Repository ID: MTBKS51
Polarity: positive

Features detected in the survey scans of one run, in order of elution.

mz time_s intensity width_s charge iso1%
433.343 919 7.0e1 21 - -
554.443 919 6.4e1 6 - -
539.528 919 4.7e1 4 - -
559.119 919 3.8e1 3 - -
537.150 919 3.8e1 7 - -
141.982 920 1.5e2 19 - -
372.096 920 8.9e1 9 - -
555.447 920 8.3e1 3 - -
490.426 920 7.0e1 4 - -
569.182 920 5.8e1 8 - -
648.624 920 5.8e1 3 - -
568.566 920 5.3e1 4 - -
565.538 920 5.3e1 7 - -
519.132 920 4.9e1 6 - -
425.365 920 4.9e1 5 - -
605.564 920 4.9e1 5 - -
567.551 920 4.9e1 9 - -
556.163 920 4.7e1 4 - -
243.881 920 1.3e2 56 - -
454.390 920 1.3e2 3 - -
550.510 920 1.0e2 11 - -
530.457 920 9.6e1 8 - -
517.434 920 9.3e1 16 - -
419.336 920 9.1e1 15 - -
615.488 920 6.8e1 5 - -
516.429 920 6.3e1 4 - -
448.373 920 5.5e1 5 - -
270.273 920 5.2e1 11 - -
584.469 921 8.5e1 9 - -
606.572 921 7.9e1 13 - -
618.571 921 7.1e1 6 - -
502.414 921 6.6e1 9 - -
579.549 921 5.4e1 5 - -
790.566 921 4.3e1 6 - -
434.349 921 4.2e1 9 - -
536.502 921 1.1e2 13 - -
509.466 921 1.1e2 6 - -
562.509 921 1.1e2 5 - -
491.415 921 1.1e2 6 - -
586.487 921 9.8e1 6 - -
566.551 921 7.6e1 5 - -
373.091 921 6.0e1 6 - -
397.338 921 4.8e1 6 - -
511.381 921 4.5e1 2 - -
507.449 922 1.1e2 4 - -
554.167 922 1.0e2 7 - -
540.535 922 5.7e1 13 - -
526.427 922 1.3e2 9 - -
531.448 922 1.2e2 10 - -
538.515 922 1.1e2 16 - -
592.564 922 8.7e1 13 - -
478.418 922 8.7e1 11 - -
588.539 922 7.1e1 5 - -
461.373 922 7.0e1 9 - -
525.504 922 6.8e1 10 - -
380.315 922 5.7e1 4 - -
703.536 922 5.5e1 5 - -
644.481 922 5.0e1 5 - -
427.376 922 4.8e1 10 - -
700.567 922 4.6e1 4 - -
688.518 922 4.4e1 6 - -
286.898 922 4.0e1 7 - -
524.506 923 1.0e2 7 - -
552.534 923 8.9e1 15 - -
571.460 923 8.8e1 8 - -
459.345 923 8.3e1 20 - -
379.302 923 6.7e1 15 - -
352.300 923 3.8e1 5 - -
140.993 923 1.2e2 38 - -
489.393 923 1.1e2 6 - -
544.476 923 7.9e1 6 - -
468.414 924 1.5e2 6 - -
494.456 924 1.4e2 34 - -
481.436 924 1.1e2 17 - -
419.331 924 9.9e1 14 - -
578.538 924 9.9e1 4 - -
485.382 924 8.2e1 8 - -
223.986 924 8.1e1 41 - -
433.336 924 8.0e1 7 - -
555.460 924 7.0e1 3 - -
469.436 924 6.8e1 3 - -
632.599 924 6.2e1 7 - -
453.779 924 5.8e1 25 - -
716.528 924 5.4e1 4 - -
394.335 924 4.9e1 19 - -
442.429 924 4.8e1 8 - -
662.639 924 4.7e1 7 - -
515.414 924 8.6e1 4 - -
498.490 924 7.3e1 16 - -
608.597 924 7.3e1 4 - -
448.362 924 6.3e1 3 - -
568.459 924 4.3e1 4 - -
256.909 924 4.1e1 4 - -
291.250 924 3.9e1 4 - -
614.480 925 1.4e2 7 - -
586.488 925 1.1e2 2 - -
335.277 925 9.1e1 4 - -
615.500 925 9.1e1 4 - -
446.336 925 6.0e1 4 - -
149.952 925 5.9e1 8 - -
453.775 925 5.4e1 5 - -
581.570 925 4.9e1 9 - -
497.375 925 4.7e1 3 - -
698.607 925 4.6e1 4 - -
582.473 925 4.0e1 5 - -
479.418 925 1.0e2 26 - -
423.345 925 9.2e1 6 - -
540.429 925 7.0e1 5 - -
630.581 925 6.7e1 8 - -
539.519 925 6.1e1 5 - -
397.329 925 5.7e1 5 - -
645.518 925 5.7e1 5 - -
377.306 925 3.8e1 8 - -
480.431 926 1.2e2 11 - -
518.451 926 1.1e2 21 - -
521.466 926 1.1e2 19 - -
584.484 926 1.1e2 11 - -
487.375 926 1.0e2 11 - -
497.465 926 8.4e1 3 - -
145.954 926 7.5e1 27 - -
422.357 926 7.4e1 12 - -
616.460 926 6.9e1 10 - -
270.276 926 5.9e1 7 - -
363.279 926 4.4e1 5 - -
483.363 926 4.0e1 3 - -
143.959 926 1.6e2 66 - -
507.456 926 1.1e2 12 - -
557.457 926 9.8e1 12 - -
495.448 926 9.7e1 6 - -
483.450 926 8.0e1 4 - -
439.384 926 6.9e1 9 - -
660.620 926 6.1e1 12 - -
508.473 927 1.6e2 30 - -
503.420 927 1.1e2 20 - -
602.537 927 9.0e1 7 - -
594.572 927 9.0e1 4 - -
634.611 927 8.1e1 10 - -
459.356 927 7.6e1 4 - -
575.507 927 7.5e1 6 - -
443.338 927 7.0e1 6 - -
565.538 927 6.5e1 7 - -
409.346 927 5.9e1 8 - -
454.367 927 1.3e2 3 - -
576.524 927 1.1e2 8 - -
566.546 927 1.0e2 3 - -
512.405 927 8.7e1 25 - -
516.438 927 7.9e1 12 - -
498.495 927 7.5e1 7 - -
554.558 927 5.8e1 5 - -
707.469 927 4.6e1 4 - -
460.360 927 4.0e1 3 - -
521.472 928 1.1e2 8 - -
564.529 928 1.1e2 8 - -
607.576 928 5.4e1 7 - -
522.487 928 1.6e2 25 - -
495.455 928 1.0e2 12 - -
590.546 928 8.8e1 3 - -
464.400 928 7.4e1 4 - -
650.630 928 7.3e1 10 - -
431.329 928 5.4e1 8 - -
674.645 928 4.8e1 8 - -
286.903 928 4.5e1 19 - -
760.547 928 4.4e1 8 - -
688.636 928 4.4e1 5 - -
475.396 929 1.5e2 8 - -
572.453 929 1.4e2 5 - -
492.440 929 1.1e2 25 - -
573.478 929 1.1e2 6 - -
540.438 929 1.0e2 13 - -
674.544 929 9.1e1 6 - -
636.616 929 8.6e1 10 - -
544.467 929 8.6e1 6 - -
437.364 929 8.4e1 6 - -
433.343 929 7.8e1 12 - -
142.990 929 5.9e1 58 - -
648.630 929 5.8e1 7 - -
149.948 929 5.3e1 5 - -
494.807 929 5.2e1 9 - -
581.459 929 4.9e1 4 - -
141.982 930 1.5e2 26 - -
532.469 930 1.2e2 24 - -
549.505 930 1.1e2 6 - -
600.491 930 1.1e2 7 - -
509.472 930 1.0e2 3 - -
504.437 930 9.7e1 2 - -
615.502 930 8.3e1 3 - -
599.506 930 8.0e1 4 - -
457.344 930 7.0e1 16 - -
662.634 930 5.4e1 4 - -
334.304 930 1.1e2 16 - -
586.498 930 1.1e2 5 - -
335.278 930 1.0e2 7 - -
558.488 930 9.3e1 8 - -
481.434 930 9.0e1 4 - -
456.436 930 5.9e1 15 - -
429.309 930 4.5e1 4 - -
527.533 930 3.8e1 3 - -
542.553 930 3.7e1 3 - -
530.453 931 1.0e2 6 - -
401.279 931 9.7e1 5 - -
613.500 931 5.8e1 5 - -
717.532 931 4.6e1 12 - -
905.698 931 3.9e1 13 - -
614.486 931 1.4e2 3 - -
639.518 931 5.8e1 8 - -
336.291 931 4.6e1 5 - -
465.401 932 1.2e2 15 - -
547.482 932 1.1e2 7 - -
284.907 932 9.0e1 18 - -
588.535 932 8.8e1 4 - -
585.484 932 8.3e1 6 - -
469.432 932 8.0e1 3 - -
425.368 932 7.0e1 8 - -
450.386 932 6.5e1 18 - -
632.593 932 6.2e1 4 - -
317.273 932 4.2e1 8 - -
476.400 932 9.2e1 9 - -
512.397 932 7.4e1 5 - -
582.586 932 5.5e1 7 - -
513.499 932 5.0e1 3 - -
474.387 932 4.9e1 4 - -
630.463 932 4.8e1 7 - -
678.252 932 3.9e1 7 - -
496.464 933 1.5e2 4 - -
594.578 933 9.9e1 3 - -
473.371 933 8.4e1 3 - -
396.328 933 8.2e1 15 - -
271.270 933 7.5e1 9 - -
646.612 933 7.3e1 12 - -
422.355 933 6.3e1 4 - -
533.358 933 4.6e1 11 - -
570.463 933 1.6e2 4 - -
504.433 933 9.6e1 4 - -
511.487 933 8.8e1 10 - -
604.558 933 8.5e1 5 - -
464.394 933 7.7e1 5 - -
540.534 933 7.6e1 7 - -
619.425 933 4.5e1 3 - -
412.367 933 4.1e1 4 - -
614.490 934 1.6e2 7 - -
606.576 934 1.0e2 14 - -
558.478 934 8.7e1 8 - -
648.614 934 8.0e1 4 - -
624.625 934 7.1e1 4 - -
579.553 934 6.6e1 7 - -
569.451 934 6.5e1 5 - -
696.606 934 4.0e1 4 - -
564.537 934 1.4e2 9 - -
182.960 934 9.5e1 29 - -
526.519 934 9.5e1 7 - -
437.372 934 8.3e1 6 - -
490.414 934 8.2e1 7 - -
516.426 934 7.1e1 5 - -
483.461 934 6.6e1 5 - -
658.616 934 5.3e1 4 - -
494.802 934 4.3e1 18 - -
481.442 935 8.9e1 3 - -
421.343 935 8.7e1 19 - -
380.320 935 7.1e1 13 - -
245.874 935 5.6e1 8 - -
672.621 935 5.0e1 3 - -
701.551 935 4.7e1 7 - -
524.502 935 1.5e2 8 - -
454.376 935 1.4e2 4 - -
503.413 935 1.3e2 11 - -
533.468 935 1.2e2 17 - -
542.432 935 1.1e2 18 - -
335.273 935 1.1e2 7 - -
588.522 935 1.0e2 5 - -
457.335 935 8.1e1 8 1 45
474.371 935 5.9e1 4 - -
664.646 935 5.6e1 4 - -
149.951 935 5.1e1 8 - -
351.264 935 5.1e1 6 - -
434.345 935 4.8e1 10 - -
463.388 936 1.0e2 18 - -
580.565 936 9.6e1 7 - -
447.354 936 9.1e1 15 - -
656.561 936 8.7e1 6 - -
411.348 936 8.0e1 9 - -
391.285 936 7.5e1 6 - -
904.690 936 5.5e1 15 - -
660.489 936 5.4e1 14 - -
707.496 936 5.0e1 10 - -
676.664 936 4.8e1 5 - -
393.313 936 4.4e1 20 - -
556.449 936 1.3e2 31 - -
523.489 936 1.1e2 6 - -
574.514 936 1.1e2 16 - -
561.497 936 1.1e2 12 - -
544.467 936 9.6e1 6 - -
746.561 936 7.9e1 5 - -
113.013 936 7.9e1 3 - -
397.330 936 5.6e1 6 - -
426.391 936 4.1e1 5 - -
508.468 937 1.6e2 7 - -
498.391 937 1.0e2 8 - -
484.479 937 7.0e1 10 - -
488.397 937 5.9e1 6 - -
698.604 937 5.8e1 9 - -
486.374 937 5.5e1 3 - -
690.636 937 5.5e1 6 - -
429.311 937 5.1e1 4 - -
336.295 937 4.2e1 5 - -
678.242 937 4.1e1 7 - -
535.481 937 1.3e2 29 - -
658.509 937 1.2e2 15 - -
512.503 937 1.0e2 21 - -
495.457 937 9.7e1 4 - -
608.594 937 9.5e1 9 - -
599.496 937 9.0e1 9 - -
555.442 937 7.3e1 7 - -
640.563 937 5.9e1 3 - -
352.290 937 4.3e1 6 - -
688.658 937 4.1e1 6 - -
365.283 937 4.1e1 3 - -
527.533 937 3.8e1 7 - -
519.452 938 1.2e2 15 - -
551.513 938 1.1e2 6 - -
410.341 938 8.7e1 5 - -
499.395 938 8.4e1 23 - -
652.658 938 3.7e1 4 - -
600.495 938 1.4e2 6 - -
518.457 938 1.1e2 4 - -
591.524 938 1.0e2 3 - -
628.525 938 1.0e2 3 - -
490.412 938 9.9e1 3 - -
702.536 938 9.5e1 4 - -
618.575 938 8.6e1 5 - -
470.454 938 7.9e1 34 - -
597.487 938 7.5e1 5 - -
570.457 939 1.6e2 13 - -
532.463 939 1.4e2 5 - -
521.467 939 1.3e2 10 - -
507.448 939 1.3e2 4 - -
602.550 939 9.6e1 11 - -
604.555 939 9.5e1 4 - -
702.523 939 9.4e1 8 - -
671.550 939 7.3e1 8 - -
715.561 939 5.8e1 4 - -
659.496 939 5.5e1 3 - -
716.536 939 4.9e1 5 - -
621.606 939 4.8e1 3 - -
468.405 939 1.4e2 4 - -
573.464 939 1.3e2 4 - -
493.435 939 1.2e2 34 - -
594.579 939 1.1e2 13 - -
526.517 939 9.9e1 5 - -
513.414 939 9.0e1 4 - -
585.480 939 8.8e1 8 - -
567.539 939 8.7e1 7 - -
790.579 939 4.9e1 20 - -
747.571 939 4.2e1 8 - -
465.394 940 1.3e2 10 - -
531.445 940 1.3e2 8 - -
615.504 940 1.3e2 5 - -
586.489 940 1.3e2 5 - -
497.471 940 7.9e1 7 - -
648.626 940 7.8e1 10 - -
554.443 940 7.2e1 9 - -
500.402 940 5.9e1 4 - -
375.261 940 4.8e1 3 - -
498.489 940 1.0e2 16 - -
113.014 940 8.2e1 11 - -
630.580 940 7.6e1 7 - -
447.354 941 1.1e2 7 - -
596.599 941 8.3e1 10 - -
384.342 941 5.1e1 9 - -
339.334 941 4.6e1 7 - -
559.477 941 9.7e1 22 - -
459.343 941 9.0e1 11 - -
672.513 941 5.7e1 9 - -
434.348 941 5.5e1 7 - -
338.335 942 1.5e2 16 1 27
530.447 942 1.1e2 12 - -
525.500 942 1.0e2 9 - -
516.433 942 7.6e1 7 - -
469.340 942 7.2e1 11 - -
448.368 942 6.0e1 6 - -
676.649 942 5.5e1 7 - -
427.380 942 5.3e1 11 - -
668.588 942 5.0e1 4 - -
454.382 942 1.5e2 5 - -
532.469 942 1.5e2 3 - -
599.489 942 1.1e2 6 - -
492.434 942 1.0e2 5 - -
476.399 942 9.9e1 9 - -
541.436 942 8.0e1 7 - -
632.597 942 7.4e1 5 - -
363.273 942 6.5e1 9 - -
567.466 942 5.6e1 5 - -
607.485 942 5.2e1 5 - -
462.388 942 4.8e1 5 - -
327.260 942 4.1e1 3 - -
578.545 943 1.3e2 19 - -
616.461 943 7.1e1 8 - -
717.562 943 5.0e1 6 - -
732.552 943 4.0e1 5 - -
417.316 943 3.8e1 2 - -
537.501 943 1.3e2 25 - -
